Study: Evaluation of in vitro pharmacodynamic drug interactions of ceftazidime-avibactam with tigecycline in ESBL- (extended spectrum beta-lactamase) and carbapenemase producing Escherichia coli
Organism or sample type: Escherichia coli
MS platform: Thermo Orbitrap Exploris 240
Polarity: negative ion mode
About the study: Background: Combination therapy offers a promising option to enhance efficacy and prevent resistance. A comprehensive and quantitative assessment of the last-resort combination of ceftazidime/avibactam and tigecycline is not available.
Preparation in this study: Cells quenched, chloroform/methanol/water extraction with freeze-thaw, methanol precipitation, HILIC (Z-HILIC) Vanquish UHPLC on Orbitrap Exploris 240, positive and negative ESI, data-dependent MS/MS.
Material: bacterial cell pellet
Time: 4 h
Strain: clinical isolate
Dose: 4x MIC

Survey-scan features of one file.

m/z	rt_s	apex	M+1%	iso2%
150.0674	18	2.5e5	-	-
121.0521	18	2.5e5	-	-
134.0361	18	2.5e5	-	-
104.0256	18	2.4e5	-	-
144.0569	18	2.4e5	-	-
110.0361	18	2.4e5	-	-
122.0361	18	2.1e5	-	-
172.0631	18	2.1e5	-	-
95.0252	18	2.0e5	-	-
138.0674	18	1.9e5	-	-
134.0725	18	1.9e5	-	-
96.0568	18	1.8e5	-	-
146.0725	18	1.8e5	-	-
107.0252	18	1.8e5	-	-
161.0835	18	1.7e5	-	-
79.0302	18	1.7e5	-	-
108.0568	18	1.5e5	-	-
108.0204	18	1.3e5	-	-
184.0631	18	1.3e5	-	-
93.0095	18	1.2e5	-	-
162.0675	18	1.2e5	-	-
81.0459	18	1.2e5	-	-
121.0409	18	1.2e5	-	-
117.0204	18	1.2e5	-	-
149.0470	18	1.1e5	-	-
69.0095	18	1.1e5	-	-
169.0521	18	1.0e5	-	-
155.0365	18	9.8e4	-	-
142.0412	18	9.7e4	-	-
66.0179	18	9.6e4	-	-
161.0472	18	9.3e4	-	-
187.0628	18	9.2e4	-	-
160.0630	18	8.5e4	-	-
158.0725	18	8.3e4	-	-
156.0569	18	8.3e4	-	-
135.0565	18	8.0e4	-	-
158.0474	18	7.8e4	-	-
137.0358	18	7.3e4	-	-
135.0202	18	7.0e4	-	-
125.0358	18	7.0e4	-	-
120.0205	18	6.9e4	-	-
101.0609	19	7.3e5	-	-
60.0191	20	1.2e5	-	-
155.0019	21	7.8e5	-	-
145.0521	21	5.5e5	-	-
171.0678	21	4.7e5	-	-
157.0521	21	3.9e5	-	-
163.0627	21	3.1e5	-	-
131.0364	21	2.7e5	-	-
85.0296	21	2.4e5	-	-
198.0787	21	2.2e5	14	-
213.0896	21	2.1e5	-	-
177.0783	21	1.3e5	-	-
184.0631	21	1.3e5	-	-
185.0835	21	1.2e5	-	-
169.0522	21	9.9e4	-	-
237.0895	21	9.4e4	-	-
216.0892	21	9.2e4	-	-
174.0786	21	9.0e4	-	-
196.0630	21	8.4e4	-	-
188.0944	21	7.9e4	-	-
187.0627	21	7.9e4	-	-
239.1052	21	7.7e4	-	-
224.0942	21	7.0e4	-	-
225.0896	21	1.5e5	-	-
212.0943	21	1.0e5	-	-
167.8369	24	4.3e5	-	-
141.0171	25	7.3e5	-	-
171.8320	26	1.5e5	-	-
65.0146	27	1.5e6	-	-
109.0408	27	4.4e5	7	-
91.0303	27	3.7e5	-	-
171.0679	27	3.6e5	12	-
107.0364	27	3.5e5	-	-
145.0522	27	2.9e5	8	-
66.0098	27	2.8e5	-	-
186.0787	27	2.5e5	-	-
132.0569	27	2.4e5	-	-
124.0518	27	2.3e5	-	-
157.0522	27	2.2e5	10	-
163.0628	27	2.2e5	-	-
159.0679	27	2.2e5	10	-
130.0412	27	2.0e5	-	-
90.0098	27	1.7e5	-	-
198.0787	27	1.7e5	-	-
133.0521	27	1.6e5	-	-
148.0518	27	1.3e5	-	-
123.0566	27	1.2e5	-	-
225.0896	27	1.1e5	-	-
172.0631	27	1.1e5	-	-
134.0362	27	1.0e5	-	-
116.0256	27	9.7e4	-	-
136.0518	27	9.2e4	-	-
210.0787	27	8.6e4	-	-
144.0569	27	8.4e4	-	-
69.0095	27	7.7e4	-	-
96.0568	27	7.7e4	-	-
114.9365	27	7.6e4	-	-
185.0835	27	7.5e4	-	-
162.0675	27	6.8e4	-	-
213.0896	28	1.3e5	-	-
173.0835	28	1.2e5	-	-
175.0627	28	1.2e5	-	-
200.0944	28	1.2e5	-	-
189.0784	28	1.0e5	-	-
150.0675	28	1.0e5	-	-
212.0944	28	9.7e4	-	-
177.0784	28	8.8e4	-	-
184.0631	28	8.1e4	-	-
190.0737	28	7.9e4	-	-
121.0296	28	7.3e4	-	-
202.0737	28	7.2e4	-	-
183.0678	28	6.9e4	-	-
155.0020	28	7.5e5	-	-
61.0182	29	2.0e6	-	-
65.0146	31	2.1e6	3	-
83.0252	31	1.2e6	3	-
66.0099	31	3.6e5	-	-
90.0099	31	3.2e5	-	-
145.0522	31	2.7e5	-	-
92.0255	31	2.7e5	-	-
131.0365	31	2.3e5	-	-
120.0569	31	2.2e5	-	-
67.0303	31	1.9e5	-	-
118.0413	31	1.7e5	-	-
82.0300	31	1.6e5	-	-
65.9986	31	1.6e5	-	-
159.0679	31	1.5e5	-	-
122.0362	31	1.1e5	-	-
117.0209	31	9.9e4	-	-
107.0252	31	9.9e4	-	-
116.0256	31	8.8e4	-	-
108.0205	31	8.5e4	-	-
150.0675	31	8.1e4	-	-
69.0095	31	7.7e4	-	-
120.0205	31	7.4e4	-	-
93.0095	31	7.2e4	-	-
104.0256	31	7.1e4	-	-
79.0303	31	6.9e4	-	-
85.0296	33	2.2e5	-	-
132.8680	35	2.2e5	-	-
155.0020	35	7.9e5	-	-
109.0409	36	4.9e5	-	-
107.0365	36	4.0e5	-	-
145.0522	36	2.9e5	-	-
132.0569	36	2.7e5	-	-
130.0413	36	1.8e5	-	-
120.0569	36	1.8e5	-	-
118.0412	36	1.6e5	-	-
121.0522	36	1.2e5	-	-
148.0518	36	1.2e5	-	-
147.0678	36	1.2e5	-	-
150.0675	36	1.1e5	-	-
138.0675	36	8.7e4	-	-
66.0098	37	2.3e5	-	-
92.0255	37	2.1e5	-	-
157.0522	37	1.6e5	-	-
159.0679	37	1.5e5	-	-
131.0365	37	1.4e5	-	-
90.0099	37	1.2e5	-	-
105.0460	37	1.2e5	-	-
122.0362	37	9.3e4	-	-
116.0256	37	7.2e4	-	-
93.0095	37	6.9e4	-	-
141.0171	38	6.6e5	-	-
225.0897	38	8.9e4	-	-
136.8633	39	8.0e4	-	-
132.8680	40	4.1e5	-	-
145.0522	40	1.3e5	-	-
134.8664	40	1.2e5	-	-
107.0446	40	9.9e4	-	-
65.0146	40	9.6e5	-	-
160.9357	40	9.2e4	-	-
121.0297	40	8.0e4	-	-
637.5354	41	1.9e6	55	15
313.0788	41	1.2e6	-	-
581.5266	41	3.8e5	-	-
697.5565	41	2.8e5	50	-
598.5166	41	2.7e5	-	-
609.5580	41	2.2e5	42	54
66.1720	41	2.0e5	-	-
641.0907	41	1.6e5	-	-
772.5132	41	1.6e5	59	-
485.0693	41	1.5e5	-	-
679.5512	41	1.3e5	-	-
626.5476	41	1.0e5	-	-
727.5667	41	1.9e6	55	16
493.4995	41	1.9e6	36	6
165.0411	41	1.6e6	-	-
491.4837	41	1.5e6	43	-
535.5463	41	1.2e6	37	12
701.5300	41	1.1e6	55	15
567.5109	41	9.5e5	38	24
507.5149	41	9.4e5	40	-
533.5305	41	7.8e5	36	14
366.3384	41	6.5e5	24	-
625.5049	41	5.2e5	34	-
726.5586	41	4.5e5	-	-
489.2780	41	4.0e5	28	-
435.4213	41	3.5e5	34	-
715.5456	41	3.2e5	-	-
653.5362	41	3.2e5	40	-
463.4527	41	2.6e5	-	-
651.5201	41	2.5e5	-	-
651.6051	41	2.5e5	-	-
442.3908	41	2.4e5	-	-
539.4796	41	2.3e5	-	-
477.4680	41	2.2e5	-	-
338.3070	41	2.0e5	-	-
479.4839	41	1.9e5	-	-
555.5359	41	1.8e5	-	-
519.5149	41	1.8e5	-	-
412.3801	41	1.8e5	-	-
443.2480	41	1.8e5	-	-
609.5213	41	1.8e5	-	-
166.0407	41	1.7e5	-	-
505.4994	41	1.7e5	-	-
485.4580	41	1.6e5	-	-
549.5254	41	1.6e5	-	-
513.4889	41	1.5e5	-	-
384.3491	41	1.4e5	-	-
443.3385	41	1.4e5	-	-
167.0379	41	1.3e5	-	-
527.5046	41	1.3e5	-	-
725.5514	41	1.3e5	-	-
459.4063	41	1.3e5	-	-
149.0098	41	1.1e5	-	-
328.2861	41	1.1e5	-	-
483.4060	41	1.1e5	-	-
563.5774	41	8.9e4	-	-
451.4526	42	2.2e6	37	-
423.4214	42	1.7e6	27	-
449.4369	42	1.5e6	34	-
465.4681	42	1.4e6	31	-
419.2306	42	1.2e6	22	-
577.5932	42	8.1e5	48	-
396.2188	42	6.9e5	25	-
428.3752	42	6.1e5	26	-
310.2755	42	5.9e5	24	-
549.5618	42	5.7e5	41	-
403.2356	42	5.6e5	22	-
575.5773	42	5.5e5	43	-
619.6401	42	4.3e5	56	-
571.4976	42	3.9e5	31	27
591.6089	42	3.9e5	-	-
465.4317	42	3.5e5	-	-
437.4369	42	3.4e5	-	-
471.4423	42	3.0e5	-	-
386.3282	42	2.9e5	-	-
527.4686	42	2.6e5	-	-
507.4786	42	2.6e5	-	-
297.0474	42	2.4e5	-	-
617.6240	42	2.3e5	-	-
443.3750	42	2.3e5	-	-
441.3956	42	2.2e5	-	-
351.2332	42	2.1e5	-	-
314.0780	42	2.0e5	-	-
289.1811	42	2.0e5	-	-
395.2633	42	1.9e5	-	-
399.3486	42	1.7e5	-	-
441.3593	42	1.7e5	-	-
91.0222	42	1.7e5	-	-
315.0757	42	1.6e5	-	-
659.6712	42	1.5e5	-	-
543.4641	42	1.5e5	-	-
459.3698	42	1.5e5	-	-
443.4113	42	1.5e5	-	-
347.2267	42	1.4e5	-	-
591.5720	42	1.4e5	-	-
487.4373	42	1.4e5	-	-
501.4165	42	1.3e5	-	-
639.5204	42	1.2e5	-	-
597.5828	42	1.2e5	-	-
352.3227	42	1.2e5	-	-
547.5460	42	1.2e5	-	-
599.4893	42	1.1e5	-	-
220.1468	42	1.0e5	-	-
525.4525	42	1.0e5	-	-
457.3540	42	8.4e4	-	-
453.3956	43	1.7e6	22	-
420.2511	43	1.1e6	26	-
417.3230	43	8.8e5	-	-
351.3274	43	8.7e5	30	-
406.2355	43	6.9e5	-	-
242.1764	43	5.6e5	-	-
423.3850	43	5.0e5	-	-
395.3902	43	4.9e5	-	-
415.3073	43	4.7e5	25	-
372.3127	43	4.7e5	-	-
379.3589	43	4.6e5	-	-
387.2759	43	4.5e5	-	-
393.3747	43	4.3e5	-	-
485.4216	43	2.9e5	-	-
714.5786	43	2.9e5	-	-
633.6552	43	2.8e5	-	-
401.3640	43	2.7e5	-	-
219.1756	43	2.6e5	-	-
661.6870	43	2.3e5	-	-
343.3224	43	1.8e5	-	-
209.1548	43	1.7e5	-	-
403.3438	43	1.7e5	-	-
618.6280	43	1.7e5	-	-
313.2864	43	1.6e5	-	-
296.2596	43	1.5e5	-	-
385.3694	43	1.3e5	-	-
499.4374	43	1.3e5	-	-
351.1853	43	1.2e5	-	-
353.3431	43	9.3e5	27	-
321.2107	43	9.0e5	-	-
349.2424	43	8.2e5	-	-
389.2917	43	8.0e5	-	-
317.1396	43	5.9e5	-	-
381.3382	43	5.4e5	-	-
382.2972	43	3.6e5	-	-
437.2412	43	3.6e5	-	-
320.1619	43	3.4e5	-	-
412.3440	43	3.3e5	-	-
359.3171	43	2.4e5	-	-
439.3798	43	2.2e5	-	-
171.8321	43	2.2e5	-	-
481.3326	43	2.2e5	-	-
387.3490	43	2.1e5	-	-
387.3125	43	2.0e5	-	-
357.3017	43	1.8e5	-	-
301.2749	43	1.8e5	-	-
401.2917	43	1.7e5	-	-
479.4473	43	1.6e5	-	-
400.3438	43	1.4e5	-	-
248.1658	44	1.5e6	22	-
309.2802	44	1.4e6	22	-
221.1549	44	1.1e6	-	-
353.2162	44	1.0e6	-	-
714.4513	44	6.2e5	37	-
247.1705	44	6.0e5	-	-
401.3281	44	3.5e5	-	-
425.3641	44	3.3e5	-	-
421.4058	44	3.2e5	-	-
359.2811	44	2.2e5	-	-
435.3150	44	2.0e5	-	-
463.4166	44	1.3e5	-	-
106.0412	45	2.2e6	-	-
337.2059	45	1.9e6	17	-
381.2324	45	1.5e6	22	-
379.2529	45	1.5e6	20	26
337.3116	45	1.2e6	25	-
656.5007	45	1.1e6	64	-
255.2223	45	1.1e6	-	-
658.5164	45	1.0e6	-	-
83.0252	45	7.6e5	-	-
254.1400	45	5.6e5	-	-
241.0567	45	5.3e5	-	-
408.2148	45	4.7e5	-	-
225.1498	45	4.1e5	-	-
167.1443	45	4.0e5	-	-
421.2999	45	3.2e5	-	-
295.2643	45	1.9e6	18	-
193.0872	45	1.7e6	-	-
377.2373	45	1.6e6	-	-
410.2223	45	1.3e6	42	29
565.5202	45	1.3e6	-	-
309.1745	45	1.2e6	-	-
563.5048	45	1.0e6	37	-
425.2584	45	6.9e5	-	-
567.5357	45	6.8e5	-	-
240.0594	45	6.1e5	-	-
700.4365	45	5.4e5	-	-
70.3128	45	5.3e5	-	-
224.0281	45	4.4e5	-	-
489.3257	45	4.4e5	-	-
469.2842	45	3.6e5	-	-
686.4207	45	3.4e5	-	-
417.2509	45	2.7e5	-	-
319.2315	46	2.0e6	30	-
351.2214	46	1.7e6	-	-
539.5049	46	1.3e6	47	-
134.8948	46	1.1e6	-	-
120.9014	46	8.8e5	-	-
101.0609	46	8.0e5	-	-
249.1498	46	7.2e5	-	-
353.3067	46	6.4e5	-	-
353.2009	46	6.1e5	-	-
461.2944	46	6.0e5	-	-
337.1849	46	4.4e5	-	-
70.8167	46	4.4e5	-	-
301.2386	46	3.7e5	-	-
373.1875	46	3.0e5	-	-
235.1341	46	2.7e5	-	-
315.2545	46	2.5e5	-	-
537.4890	47	1.8e6	51	-
630.4850	47	1.4e6	33	-
509.4577	47	1.3e6	47	-
511.4734	47	1.3e6	35	-
535.4734	47	8.6e5	34	-
63.8087	47	7.5e5	-	-
459.2785	47	3.8e5	-	-
417.2125	47	3.6e5	-	-
199.1342	47	3.4e5	-	-
317.2701	47	2.9e5	-	-
275.2228	47	2.8e5	-	-
341.3064	47	2.5e5	-	-
